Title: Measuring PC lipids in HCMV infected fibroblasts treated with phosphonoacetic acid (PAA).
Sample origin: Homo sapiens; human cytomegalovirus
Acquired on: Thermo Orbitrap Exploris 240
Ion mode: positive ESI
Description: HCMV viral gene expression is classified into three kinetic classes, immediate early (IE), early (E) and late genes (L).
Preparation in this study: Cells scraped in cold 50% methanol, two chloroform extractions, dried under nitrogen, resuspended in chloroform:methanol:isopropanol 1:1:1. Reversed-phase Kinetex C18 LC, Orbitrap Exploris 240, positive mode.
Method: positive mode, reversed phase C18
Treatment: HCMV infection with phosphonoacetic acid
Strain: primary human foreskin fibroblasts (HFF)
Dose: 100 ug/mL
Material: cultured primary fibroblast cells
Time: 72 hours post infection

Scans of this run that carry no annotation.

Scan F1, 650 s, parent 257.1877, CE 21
m/z;Abund (%)
56.0520;1.1
86.1204;1.1
144.0330;1.2
157.0139;1.1
195.0126;3.3
196.0049;1.5
202.0775;7.0
211.2127;1.1
215.7653;1.3
257.1878;100.0

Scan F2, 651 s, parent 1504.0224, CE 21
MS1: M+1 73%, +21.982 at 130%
m/z;Abund (%)
161.3948;27.6
189.9850;24.7
246.0177;23.5
262.4554;27.0
274.9697;100.0
385.7476;25.1
603.5332;56.0
621.1093;27.3
627.5345;28.7
795.3853;27.9
877.4932;35.4
878.5062;34.6
902.4971;40.9
1441.2152;26.9

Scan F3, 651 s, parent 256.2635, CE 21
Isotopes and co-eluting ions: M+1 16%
m/z;Abund (%)
194.0092;4.5
256.2632;100.0

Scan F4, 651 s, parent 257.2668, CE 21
m/z;Abund (%)
93.9605;0.8
99.8883;0.8
195.0123;1.6
196.0048;1.3
257.2669;100.0

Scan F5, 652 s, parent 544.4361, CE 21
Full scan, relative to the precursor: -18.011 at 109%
m/z;Abund (%)
79.9844;33.2
98.1345;41.0
118.0680;47.0
158.9642;61.7
167.9937;43.2
198.9943;35.8
227.0836;100.0
265.3149;34.3
439.3093;36.8
534.3491;38.2

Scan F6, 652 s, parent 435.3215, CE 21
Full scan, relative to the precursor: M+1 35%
m/z;Abund (%)
101.0610;26.7
112.8543;26.7
290.9693;27.1
427.6573;30.2
435.3261;100.0

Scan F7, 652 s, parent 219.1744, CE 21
m/z;Abund (%)
50.0527;1.9
59.9898;2.4
79.8980;2.2
157.1232;2.1
208.7778;2.4
219.1742;100.0

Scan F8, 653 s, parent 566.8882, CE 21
m/z;Abund (%)
158.9641;32.1
164.2068;24.3
229.9594;23.0
281.2956;54.6
282.2792;65.0
282.2977;41.4
283.2823;55.9
288.7860;23.9
299.3065;26.3
300.3091;56.8
310.3101;48.7
310.3303;35.3
311.3141;62.6
327.3368;38.0
328.3409;100.0
362.9531;28.1
430.9138;38.9
561.3168;22.8

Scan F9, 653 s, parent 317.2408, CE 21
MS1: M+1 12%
m/z;Abund (%)
78.8533;9.9
79.5758;8.8
84.7231;8.9
92.1318;9.6
102.1277;100.0
104.6414;9.4
105.6232;9.5
238.7602;9.3
291.4153;12.4

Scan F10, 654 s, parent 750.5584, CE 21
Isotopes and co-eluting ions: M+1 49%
m/z;Abund (%)
88.1120;100.0
750.5583;59.2

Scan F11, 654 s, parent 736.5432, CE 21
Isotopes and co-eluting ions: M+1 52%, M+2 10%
m/z;Abund (%)
84.9812;2.6
179.9348;2.2
184.0929;2.3
204.7719;2.8
308.8051;2.9
495.2666;6.4
538.1661;2.8
551.3277;10.3
607.3902;14.1
663.4535;14.6
673.4072;3.1
736.5430;100.0

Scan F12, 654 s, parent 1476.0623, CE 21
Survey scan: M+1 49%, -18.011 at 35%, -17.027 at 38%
m/z;Abund (%)
278.9400;10.6
577.5176;7.0
603.5337;100.0
604.5372;87.6
605.5433;7.1
873.4586;11.8
901.4886;8.3
1114.2406;8.1
1123.9512;6.3
1459.0457;32.2
